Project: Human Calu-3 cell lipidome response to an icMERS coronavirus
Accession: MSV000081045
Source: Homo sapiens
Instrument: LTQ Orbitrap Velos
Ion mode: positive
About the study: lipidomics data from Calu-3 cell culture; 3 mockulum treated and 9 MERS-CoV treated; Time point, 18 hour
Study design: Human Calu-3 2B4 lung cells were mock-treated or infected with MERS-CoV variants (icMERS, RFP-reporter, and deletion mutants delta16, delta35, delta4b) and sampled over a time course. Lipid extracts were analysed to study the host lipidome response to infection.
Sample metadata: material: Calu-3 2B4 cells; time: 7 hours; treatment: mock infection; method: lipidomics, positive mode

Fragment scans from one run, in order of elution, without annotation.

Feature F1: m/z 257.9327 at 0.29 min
71.0538 [22] / 113.0401 [27] / 172.9368 [17] / 184.1969 [23] / 198.1055 [56] / 200.0361 [28] / 211.8181 [42] / 216.1547 [16] / 223.2504 [15] / 234.9577 [19] / 236.9795 [12] / 237.7995 [13] / 240.0677 [100] / 241.0591 [55] / 243.2512 [16] / 250.7431 [12] / 256.2943 [17]

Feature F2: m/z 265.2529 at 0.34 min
81.0290 [6] / 82.8768 [5] / 108.9953 [6] / 111.0797 [6] / 123.0252 [7] / 134.9981 [10] / 141.1372 [5] / 149.1194 [6] / 162.9798 [6] / 165.1579 [8] / 177.0978 [8] / 187.1455 [4] / 191.0803 [4] / 205.0010 [5] / 206.0930 [26] / 207.2100 [5] / 247.2603 [100] / 248.1719 [5]

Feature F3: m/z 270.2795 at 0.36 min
52.8973 [14] / 57.0575 [15] / 69.0310 [19] / 116.0719 [17] / 128.9581 [15] / 135.0896 [14] / 138.8943 [28] / 153.1052 [19] / 154.1158 [34] / 172.0837 [40] / 207.2601 [18] / 210.2062 [18] / 212.1430 [27] / 222.1038 [14] / 224.2027 [17] / 229.7480 [15] / 252.1992 [58] / 253.2323 [100]

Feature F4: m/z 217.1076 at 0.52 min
83.0683 [11] / 88.0626 [6] / 111.0927 [46] / 129.0530 [31] / 129.9702 [11] / 155.1452 [68] / 157.0151 [5] / 158.9491 [16] / 160.9377 [14] / 173.0600 [100] / 173.9397 [12] / 175.1793 [5] / 176.0707 [5] / 176.8407 [5] / 199.1826 [99] / 200.0330 [4]

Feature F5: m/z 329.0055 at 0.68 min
175.1070 [14] / 176.8602 [6] / 209.1405 [5] / 221.1194 [5] / 251.0749 [34] / 252.9662 [100] / 268.9180 [5] / 283.1599 [5] / 311.0850 [6] / 311.9120 [5]

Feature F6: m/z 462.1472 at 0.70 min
141.1621 [7] / 290.2947 [5] / 331.8120 [5] / 345.8674 [7] / 374.2959 [5] / 376.8003 [9] / 381.2396 [6] / 385.3056 [10] / 402.9980 [11] / 417.8668 [12] / 428.4910 [4] / 430.4536 [5] / 436.1791 [4] / 436.8137 [9] / 444.0529 [20] / 445.1386 [100]

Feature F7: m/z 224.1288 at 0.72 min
100.8919 [4] / 105.0480 [8] / 109.1063 [15] / 118.8752 [4] / 136.1303 [14] / 164.1827 [15] / 165.1245 [100] / 167.1493 [14] / 183.0016 [13] / 196.0387 [11] / 205.0521 [6] / 206.2379 [25] / 207.1945 [35] / 208.1610 [20]

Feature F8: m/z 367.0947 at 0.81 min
108.9635 [8] / 155.0824 [16] / 209.1626 [7] / 223.2025 [8] / 235.2000 [9] / 241.2266 [10] / 247.0625 [18] / 277.3459 [7] / 281.9870 [6] / 307.2303 [14] / 308.9379 [100] / 310.1039 [14] / 321.3437 [13] / 323.2547 [12] / 326.2604 [8] / 340.0709 [33] / 349.2582 [31] / 349.9787 [8]

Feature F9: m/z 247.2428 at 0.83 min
107.0950 [22] / 108.0472 [24] / 123.1278 [7] / 124.0405 [100] / 135.0625 [59] / 149.1879 [25] / 151.1342 [17] / 160.1101 [7] / 162.0350 [8] / 164.1692 [6] / 165.0849 [28] / 179.1942 [8] / 187.0740 [26] / 203.2071 [7] / 203.9156 [17] / 219.1284 [16] / 229.2569 [18] / 230.1017 [16]

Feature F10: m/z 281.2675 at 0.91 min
97.0546 [4] / 149.1445 [4] / 165.0649 [4] / 184.1170 [5] / 246.2138 [5] / 247.1899 [53] / 264.2270 [19] / 265.2026 [100]

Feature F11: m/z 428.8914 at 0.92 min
184.0359 [7] / 185.1530 [4] / 208.9710 [8] / 269.0771 [7] / 269.7108 [5] / 270.3347 [7] / 287.1050 [7] / 316.3333 [5] / 318.8907 [100] / 320.2468 [5] / 330.9250 [6] / 341.0318 [98] / 344.9873 [8] / 359.0757 [6] / 371.1818 [7] / 372.9317 [5] / 384.4036 [6] / 410.6946 [13]

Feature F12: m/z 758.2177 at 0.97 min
221.0780 [8] / 280.9977 [92] / 299.1340 [14] / 341.0059 [23] / 355.1302 [19] / 369.2263 [11] / 390.0855 [12] / 429.2452 [46] / 431.0646 [11] / 432.3833 [9] / 475.4988 [9] / 503.2744 [100] / 573.7272 [19] / 646.5031 [13] / 661.1310 [19] / 713.9680 [16] / 722.8553 [15] / 741.3282 [17]

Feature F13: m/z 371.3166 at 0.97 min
111.0079 [7] / 128.9126 [28] / 147.1738 [28] / 219.2425 [6] / 241.1663 [27] / 256.9645 [6] / 259.1795 [72] / 286.9198 [12] / 309.1925 [10] / 311.1357 [9] / 313.0318 [16] / 327.0041 [8] / 329.0515 [26] / 341.2856 [9] / 345.0674 [10] / 355.0526 [100] / 356.2198 [12] / 357.0057 [11]

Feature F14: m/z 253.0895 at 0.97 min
111.1158 [7] / 126.9920 [8] / 137.0553 [15] / 139.1079 [9] / 151.0583 [16] / 153.0183 [8] / 175.1272 [26] / 179.1342 [13] / 195.0585 [7] / 197.0511 [10] / 207.0907 [14] / 210.1665 [10] / 211.2309 [18] / 217.2633 [13] / 221.2009 [10] / 225.2324 [10] / 235.2081 [100] / 236.2359 [8]

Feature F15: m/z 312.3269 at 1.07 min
81.0401 [23] / 129.0214 [25] / 143.1221 [22] / 148.0774 [40] / 150.9989 [20] / 156.0059 [18] / 200.9808 [21] / 226.9568 [43] / 228.1310 [24] / 237.1778 [24] / 252.1719 [28] / 268.9795 [24] / 270.1703 [47] / 271.2537 [50] / 277.1990 [41] / 294.2552 [100] / 295.2354 [93] / 295.9515 [22]

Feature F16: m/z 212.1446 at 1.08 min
93.0839 [2] / 96.0995 [2] / 105.0845 [2] / 153.1403 [3] / 179.9156 [2] / 212.1439 [100]

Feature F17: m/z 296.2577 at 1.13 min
209.0401 [5] / 233.2300 [8] / 238.8993 [4] / 255.0349 [4] / 261.2896 [15] / 278.2118 [30] / 279.2881 [100] / 280.3291 [11]

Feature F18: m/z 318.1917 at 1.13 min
164.9538 [16] / 171.1475 [9] / 181.0489 [20] / 200.9694 [19] / 207.9526 [5] / 241.2641 [10] / 243.2731 [6] / 255.1914 [11] / 258.2303 [9] / 263.2772 [11] / 273.1389 [5] / 276.3217 [7] / 277.0035 [17] / 277.8256 [9] / 283.1391 [11] / 299.9899 [64] / 301.1287 [100] / 308.8224 [12]

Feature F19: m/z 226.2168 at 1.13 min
113.0744 [5] / 128.9862 [9] / 135.0654 [10] / 141.0117 [6] / 152.1314 [6] / 165.1344 [4] / 167.1671 [19] / 169.1761 [7] / 198.1222 [4] / 208.2043 [48] / 209.1591 [100] / 210.2447 [15]

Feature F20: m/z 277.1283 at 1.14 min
165.2063 [43] / 173.1210 [18] / 175.0851 [20] / 179.1357 [14] / 188.0221 [12] / 193.1006 [12] / 200.1136 [7] / 201.0862 [15] / 203.0394 [21] / 205.1040 [15] / 217.1750 [59] / 231.1941 [9] / 235.1300 [58] / 236.9295 [32] / 242.1971 [6] / 249.2594 [12] / 259.2057 [100] / 260.1359 [31]

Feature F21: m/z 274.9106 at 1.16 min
135.1728 [5] / 148.9008 [8] / 159.0910 [4] / 161.0416 [6] / 190.1549 [5] / 196.1724 [8] / 203.1096 [30] / 216.2517 [31] / 221.1659 [7] / 225.1138 [16] / 232.0386 [15] / 233.1328 [20] / 239.0398 [14] / 247.2290 [10] / 257.0414 [100] / 258.2399 [18] / 270.9022 [14]

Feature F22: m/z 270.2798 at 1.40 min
128.8458 [8] / 135.9321 [5] / 137.0745 [6] / 151.1415 [9] / 158.1901 [11] / 171.1277 [7] / 178.1790 [10] / 187.0504 [5] / 191.9848 [6] / 198.1867 [19] / 207.0140 [20] / 212.1837 [15] / 217.1808 [6] / 225.0963 [8] / 225.9950 [13] / 235.1691 [27] / 252.2167 [94] / 253.1977 [100]

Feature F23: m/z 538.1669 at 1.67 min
281.0735 [9] / 282.1242 [5] / 282.9908 [41] / 299.2200 [11] / 306.9780 [6] / 386.6971 [7] / 479.1895 [8] / 491.2400 [9] / 496.0267 [5] / 505.1639 [46] / 520.1127 [9] / 521.1070 [100]

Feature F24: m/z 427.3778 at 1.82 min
111.0090 [4] / 128.8975 [15] / 141.0867 [5] / 164.8892 [6] / 185.1200 [10] / 203.2311 [4] / 268.2010 [6] / 269.1568 [100] / 287.3282 [13] / 315.1760 [29] / 328.9624 [9] / 342.3275 [4] / 367.1208 [4] / 408.9421 [10]

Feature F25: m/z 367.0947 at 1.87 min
181.0188 [7] / 201.2586 [5] / 208.8030 [7] / 224.9241 [7] / 226.9084 [11] / 236.0986 [6] / 277.8620 [6] / 297.1891 [4] / 308.9606 [100] / 309.8576 [5] / 321.3427 [7] / 322.8886 [10] / 335.3672 [7] / 337.2113 [7] / 340.1807 [28] / 349.1383 [27]

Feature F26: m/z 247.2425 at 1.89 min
67.1004 [8] / 81.0582 [8] / 106.9883 [12] / 108.0105 [11] / 121.0313 [13] / 124.0852 [100] / 135.0584 [57] / 137.1568 [14] / 149.1127 [50] / 163.1542 [28] / 179.2037 [12] / 186.9597 [8] / 190.1771 [9] / 191.1713 [17] / 207.0264 [10] / 211.1848 [9] / 219.2509 [16] / 229.2486 [45]

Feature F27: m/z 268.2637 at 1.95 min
111.1342 [6] / 113.9153 [10] / 123.1378 [5] / 134.0645 [4] / 137.0908 [7] / 142.0804 [4] / 149.0891 [7] / 184.0932 [6] / 195.1207 [5] / 212.1187 [7] / 223.1466 [7] / 233.2448 [40] / 250.1937 [13] / 251.2642 [100]

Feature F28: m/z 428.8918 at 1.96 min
199.1977 [6] / 208.9154 [15] / 269.2205 [12] / 270.2468 [13] / 316.2678 [6] / 318.9697 [100] / 339.9823 [4] / 341.0722 [78] / 344.9196 [7] / 359.0525 [10] / 371.3087 [5] / 383.2146 [4] / 384.7773 [8] / 393.0240 [10] / 411.1547 [17]

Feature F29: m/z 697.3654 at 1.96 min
323.2651 [15] / 324.2850 [17] / 340.0776 [9] / 533.9375 [15] / 562.8013 [21] / 566.9324 [15] / 577.0439 [19] / 599.2682 [13] / 611.9915 [4] / 637.3014 [6] / 640.9250 [15] / 641.8938 [17] / 653.3990 [50] / 680.3812 [100] / 688.3385 [26]

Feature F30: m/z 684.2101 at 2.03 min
221.0045 [5] / 341.0607 [7] / 355.0073 [17] / 429.1770 [100] / 445.2154 [7] / 514.0392 [6] / 666.0805 [21]

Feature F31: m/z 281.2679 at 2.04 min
109.0634 [5] / 114.1389 [4] / 128.0298 [4] / 142.0740 [5] / 170.1634 [6] / 184.0630 [5] / 198.2023 [5] / 212.2252 [4] / 246.3002 [7] / 247.1825 [63] / 263.1187 [8] / 264.2330 [17] / 265.2374 [100]

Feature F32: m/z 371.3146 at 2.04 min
110.9559 [5] / 129.1455 [38] / 147.0565 [17] / 170.8048 [10] / 231.0891 [5] / 241.2126 [24] / 255.1869 [5] / 259.1508 [62] / 268.1735 [6] / 283.0990 [8] / 287.2094 [10] / 311.2652 [16] / 314.1100 [10] / 328.1274 [5] / 336.2326 [11] / 355.0968 [100] / 356.0981 [6] / 356.9723 [7]

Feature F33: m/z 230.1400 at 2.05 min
99.8567 [3] / 167.8801 [3] / 218.7859 [4] / 225.8062 [3] / 230.1403 [100]

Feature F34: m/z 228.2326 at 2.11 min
83.1195 [3] / 88.0643 [26] / 102.0141 [4] / 104.9159 [8] / 107.0498 [3] / 115.9619 [3] / 130.1296 [4] / 136.1217 [4] / 140.0236 [8] / 156.9667 [9] / 175.1945 [12] / 182.1472 [3] / 182.9654 [5] / 183.8199 [5] / 193.1329 [14] / 202.9080 [24] / 211.1706 [45] / 228.2328 [100]

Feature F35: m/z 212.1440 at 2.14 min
88.0176 [23] / 108.9415 [8] / 151.1732 [7] / 156.1353 [10] / 159.1346 [30] / 169.9496 [15] / 170.8686 [10] / 176.2292 [10] / 177.1515 [20] / 195.1854 [100]

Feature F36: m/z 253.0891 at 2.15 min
111.0826 [5] / 118.8949 [9] / 147.1797 [10] / 175.0539 [12] / 183.0031 [8] / 191.1785 [6] / 193.0383 [12] / 194.8821 [7] / 196.1346 [8] / 197.1664 [6] / 207.1381 [8] / 210.9567 [16] / 212.0093 [5] / 217.1600 [20] / 225.1758 [7] / 235.1780 [100] / 236.0333 [11] / 237.0204 [10]

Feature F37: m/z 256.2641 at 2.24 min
81.1154 [8] / 88.0191 [9] / 95.1135 [9] / 102.1340 [14] / 113.0384 [8] / 116.1469 [9] / 128.0671 [17] / 155.9691 [37] / 193.0797 [10] / 196.1687 [70] / 198.8170 [10] / 203.1486 [10] / 214.1029 [19] / 215.0357 [68] / 215.7818 [17] / 221.1017 [53] / 228.0832 [16] / 239.2335 [100]

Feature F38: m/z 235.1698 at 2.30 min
62.9280 [7] / 128.9592 [70] / 137.0616 [15] / 138.1634 [18] / 153.0692 [13] / 167.1969 [10] / 175.0613 [30] / 177.1631 [19] / 179.0720 [85] / 191.1219 [8] / 192.0109 [17] / 192.9973 [19] / 195.0617 [14] / 207.2219 [19] / 207.8745 [13] / 217.1002 [100] / 218.0115 [41] / 219.0933 [8]

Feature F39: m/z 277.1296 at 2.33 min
141.0101 [7] / 150.1079 [7] / 151.1221 [11] / 165.0116 [13] / 189.0163 [8] / 203.2030 [36] / 204.9849 [7] / 209.9294 [9] / 217.2067 [22] / 218.1973 [16] / 219.1304 [40] / 221.2742 [8] / 231.0558 [24] / 235.0305 [11] / 249.0890 [14] / 250.9107 [13] / 259.2012 [100] / 260.2114 [20]

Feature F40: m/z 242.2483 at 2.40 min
125.0730 [5] / 135.9904 [12] / 161.0244 [8] / 162.8854 [14] / 185.1971 [9] / 197.0563 [22] / 197.9435 [13] / 198.9701 [6] / 200.0981 [14] / 200.9203 [11] / 202.0047 [21] / 207.2263 [34] / 218.9240 [5] / 224.1558 [34] / 225.1392 [100]

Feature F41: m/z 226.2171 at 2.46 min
128.0039 [4] / 135.1289 [10] / 137.1426 [9] / 156.1211 [6] / 163.1457 [6] / 166.1150 [8] / 167.1617 [14] / 168.1521 [7] / 169.1016 [4] / 169.8718 [7] / 199.1061 [14] / 208.2495 [50] / 209.1977 [100]

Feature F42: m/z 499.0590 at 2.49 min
284.9291 [54] / 311.0945 [68] / 353.1830 [51] / 365.9350 [29] / 380.2700 [25] / 381.4348 [75] / 400.9464 [92] / 402.7059 [61] / 414.0718 [26] / 416.8622 [65] / 425.3750 [43] / 435.9468 [100] / 437.0580 [22] / 437.8448 [25] / 439.2882 [29] / 456.2579 [37] / 463.5168 [35] / 472.8861 [66]

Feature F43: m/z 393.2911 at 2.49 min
151.0390 [39] / 165.0353 [15] / 167.1249 [12] / 168.0821 [20] / 192.0041 [8] / 246.1935 [23] / 251.1783 [8] / 255.0500 [11] / 256.1824 [9] / 263.2182 [19] / 279.3218 [35] / 281.2417 [21] / 295.1870 [19] / 295.8744 [8] / 305.8358 [12] / 323.2227 [24] / 333.1429 [32] / 375.3573 [100]

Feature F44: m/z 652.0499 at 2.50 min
369.2358 [26] / 411.3386 [10] / 449.1100 [100] / 467.4542 [4] / 493.0178 [9] / 522.0676 [7] / 570.9026 [17] / 607.3820 [5] / 608.8802 [9] / 634.0318 [10] / 635.6199 [8] / 643.0074 [11]

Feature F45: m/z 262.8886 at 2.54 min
142.9388 [47] / 164.9208 [100] / 262.8888 [18]

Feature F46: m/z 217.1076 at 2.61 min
83.1163 [5] / 89.0967 [7] / 105.8979 [7] / 111.0936 [11] / 137.9679 [7] / 155.0099 [60] / 156.0349 [24] / 158.8461 [9] / 161.1387 [9] / 173.0328 [83] / 175.1855 [4] / 176.0692 [11] / 189.0634 [8] / 199.1535 [100] / 199.9850 [24]

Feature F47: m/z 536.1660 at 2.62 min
149.0449 [38] / 150.8977 [6] / 150.9551 [8] / 161.1660 [6] / 221.0834 [7] / 223.0585 [6] / 281.0513 [100] / 299.0633 [62] / 305.8872 [7] / 326.9639 [12] / 341.0195 [13] / 344.9788 [14] / 359.0259 [14] / 391.1881 [8] / 415.0368 [46] / 416.1115 [6] / 512.5272 [6]

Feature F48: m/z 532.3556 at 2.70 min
375.1725 [100] / 431.2350 [86] / 487.2977 [33] / 532.3555 [6]

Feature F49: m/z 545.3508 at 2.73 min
308.2311 [6] / 315.2154 [12] / 316.2390 [9] / 363.1183 [7] / 410.9610 [35] / 452.2814 [8] / 464.5244 [7] / 485.4172 [7] / 499.5400 [7] / 500.2501 [19] / 501.4563 [11] / 509.4028 [8] / 527.3624 [100] / 528.3510 [18] / 534.1078 [7] / 536.8215 [44] / 537.5449 [11] / 545.3564 [13]

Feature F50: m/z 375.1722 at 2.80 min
263.0473 [46] / 319.1099 [100] / 375.1729 [58]

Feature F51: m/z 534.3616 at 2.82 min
375.1715 [16] / 376.1759 [74] / 377.1786 [88] / 432.2386 [43] / 433.2414 [100] / 488.3039 [6] / 489.3040 [44] / 534.3600 [10]

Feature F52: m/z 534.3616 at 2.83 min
432.2883 [14] / 433.2773 [19] / 487.4656 [5] / 488.3821 [43] / 489.3277 [100]

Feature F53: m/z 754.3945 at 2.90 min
268.0512 [100] / 361.4387 [5] / 499.3070 [5] / 578.6531 [4] / 613.6505 [8] / 670.6141 [4] / 688.3520 [5] / 691.4443 [8] / 709.5623 [5] / 719.5472 [14] / 722.6458 [5] / 736.5477 [12] / 737.5922 [32] / 741.3370 [13] / 742.5667 [10]

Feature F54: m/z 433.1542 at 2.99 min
215.1140 [8] / 223.0717 [6] / 245.0630 [9] / 279.1127 [23] / 321.0421 [28] / 376.2058 [10] / 377.1346 [100] / 378.1119 [7] / 415.2640 [8] / 416.2733 [21]

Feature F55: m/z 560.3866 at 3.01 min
271.0670 [5] / 297.1443 [6] / 366.3247 [5] / 479.3646 [19] / 487.2989 [16] / 488.2747 [9] / 496.5658 [7] / 497.3426 [57] / 507.2815 [13] / 515.4028 [54] / 525.3470 [11] / 529.3218 [4] / 540.6443 [7] / 542.4609 [39] / 543.4138 [100] / 549.4814 [9] / 551.5845 [19] / 552.4426 [6]

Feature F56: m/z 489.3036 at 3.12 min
263.0458 [5] / 264.0503 [10] / 265.0536 [6] / 319.1093 [18] / 320.1129 [47] / 321.1156 [46] / 375.1727 [9] / 376.1755 [59] / 377.1785 [100]

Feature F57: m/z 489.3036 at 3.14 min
376.1873 [8] / 377.2457 [12] / 432.2954 [32] / 433.2506 [100]

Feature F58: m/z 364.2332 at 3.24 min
104.9924 [6] / 128.9536 [6] / 185.0423 [47] / 193.1318 [19] / 194.1165 [4] / 203.0532 [100] / 217.0811 [5] / 299.1220 [4]

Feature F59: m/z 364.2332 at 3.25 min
97.0264 [12] / 184.9673 [100] / 193.0722 [21] / 203.0524 [77] / 217.0583 [39] / 251.1021 [10] / 282.0081 [62] / 283.0623 [61] / 290.2198 [10] / 299.1183 [68] / 301.1747 [46] / 304.1360 [14] / 305.1253 [15] / 307.1892 [16] / 318.9307 [10] / 334.3273 [10] / 346.3095 [40] / 347.2462 [26]

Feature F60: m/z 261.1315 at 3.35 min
85.1023 [12] / 128.9903 [14] / 148.9626 [14] / 164.9246 [15] / 173.1604 [22] / 177.1502 [15] / 178.9390 [15] / 183.9631 [9] / 187.2141 [16] / 201.0572 [16] / 202.1040 [13] / 203.0429 [15] / 205.0899 [9] / 215.2200 [25] / 218.1304 [12] / 229.1664 [11] / 243.1660 [100] / 244.1558 [55]

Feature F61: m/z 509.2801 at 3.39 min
128.8761 [11] / 184.1128 [18] / 217.1010 [11] / 328.7643 [12] / 428.1472 [13] / 435.0413 [19] / 446.6578 [20] / 453.2447 [100] / 454.2918 [51] / 457.4134 [13] / 464.5388 [28] / 465.1774 [15] / 477.1465 [24] / 478.5159 [34] / 487.5722 [12] / 490.4450 [26] / 491.7480 [74] / 500.5484 [26]

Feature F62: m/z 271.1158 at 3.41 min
113.0643 [29] / 122.9872 [11] / 124.9629 [17] / 128.9465 [9] / 129.8248 [6] / 136.9750 [32] / 137.9924 [7] / 139.1265 [16] / 160.0941 [4] / 165.1302 [5] / 171.1082 [21] / 179.2098 [14] / 185.0316 [5] / 185.9286 [5] / 197.0305 [100] / 215.1020 [9] / 253.2006 [48] / 254.1516 [17]

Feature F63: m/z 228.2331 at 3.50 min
80.9064 [10] / 88.0940 [28] / 89.1104 [9] / 102.1336 [16] / 121.0213 [5] / 128.9215 [27] / 137.1446 [29] / 141.0363 [6] / 143.1520 [8] / 175.1932 [8] / 182.1010 [34] / 186.1581 [12] / 193.1717 [21] / 197.1937 [9] / 210.2418 [48] / 211.1913 [100] / 212.0060 [10]

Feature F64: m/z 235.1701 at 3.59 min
75.9926 [7] / 81.0005 [4] / 123.0170 [5] / 147.0846 [9] / 163.2025 [7] / 164.0794 [5] / 165.1519 [7] / 179.1376 [74] / 179.7969 [9] / 191.0436 [12] / 207.1291 [6] / 217.1924 [100] / 218.1186 [18]

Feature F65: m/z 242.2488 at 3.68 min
81.0938 [10] / 98.0690 [24] / 121.9744 [16] / 123.1001 [21] / 138.9408 [22] / 140.1383 [30] / 155.1671 [18] / 189.1124 [12] / 194.1627 [11] / 197.1789 [32] / 198.1194 [17] / 200.9062 [44] / 207.1302 [25] / 210.2209 [12] / 211.1069 [18] / 223.2421 [21] / 224.2039 [95] / 224.8807 [100]

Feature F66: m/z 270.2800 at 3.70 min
136.1163 [4] / 137.0412 [8] / 140.1126 [4] / 173.1115 [7] / 180.2064 [8] / 252.2497 [23] / 253.1479 [100]

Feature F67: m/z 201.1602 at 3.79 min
74.0301 [100] / 100.0270 [7] / 102.0410 [15] / 111.0564 [4] / 119.0491 [4] / 123.0439 [13] / 138.0436 [75] / 145.1320 [9] / 153.1444 [17] / 156.0599 [55] / 168.1040 [30] / 171.0699 [71] / 173.1062 [10] / 183.0728 [38] / 184.1436 [18]

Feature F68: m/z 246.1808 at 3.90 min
148.9861 [10] / 187.0691 [20] / 201.0491 [100] / 219.1927 [18] / 229.1164 [7]

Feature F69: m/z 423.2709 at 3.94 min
157.0679 [23] / 223.2009 [23] / 224.0922 [28] / 251.7138 [40] / 255.1153 [26] / 278.3067 [19] / 324.2555 [38] / 328.0879 [22] / 360.3149 [26] / 363.2552 [53] / 365.1608 [41] / 366.0527 [19] / 377.4045 [30] / 379.2472 [34] / 388.2453 [19] / 404.3322 [28] / 405.2221 [100] / 415.0794 [96]

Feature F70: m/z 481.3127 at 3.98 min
233.1230 [14] / 320.0238 [15] / 325.3091 [26] / 369.3504 [35] / 387.3214 [39] / 396.1370 [16] / 397.2392 [68] / 399.1975 [18] / 405.2856 [53] / 418.2643 [20] / 419.1918 [14] / 423.3587 [25] / 425.4370 [15] / 437.1575 [19] / 449.5313 [14] / 463.2888 [72] / 464.2093 [54] / 473.1382 [100]

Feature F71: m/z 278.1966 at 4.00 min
108.9781 [11] / 125.1256 [13] / 128.9830 [8] / 137.1198 [10] / 155.0512 [11] / 181.1293 [12] / 183.1469 [7] / 192.1018 [13] / 215.0920 [100] / 218.1034 [9] / 220.0204 [12] / 230.0986 [8] / 232.2664 [14] / 233.1173 [16] / 243.1861 [12] / 250.2332 [10] / 260.1832 [47] / 261.3234 [80]

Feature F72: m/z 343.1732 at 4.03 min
122.9721 [12] / 137.0620 [14] / 181.1065 [30] / 182.9881 [14] / 195.0757 [17] / 197.1273 [16] / 211.0555 [58] / 225.1334 [9] / 239.2254 [8] / 255.1353 [100] / 256.1966 [8] / 269.1955 [49] / 283.2003 [17] / 284.2359 [7] / 296.1911 [18] / 313.2092 [10] / 325.1298 [17] / 326.2569 [21]

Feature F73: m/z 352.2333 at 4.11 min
94.9665 [8] / 97.0670 [25] / 99.0131 [13] / 100.9637 [27] / 111.0875 [12] / 113.0136 [60] / 123.0805 [11] / 130.9371 [10] / 155.0812 [6] / 171.0220 [13] / 179.1368 [12] / 255.1486 [16] / 278.1950 [13] / 289.0516 [100] / 295.1348 [6] / 307.2260 [8] / 334.1359 [76] / 335.2328 [16]

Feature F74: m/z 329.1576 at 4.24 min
122.9609 [15] / 137.0267 [23] / 138.0807 [5] / 139.0360 [5] / 165.0942 [4] / 181.1085 [20] / 183.0558 [24] / 195.0606 [16] / 197.0928 [43] / 237.0697 [4] / 251.0675 [8] / 253.0867 [11] / 255.1416 [100] / 269.2175 [12] / 311.1857 [6]
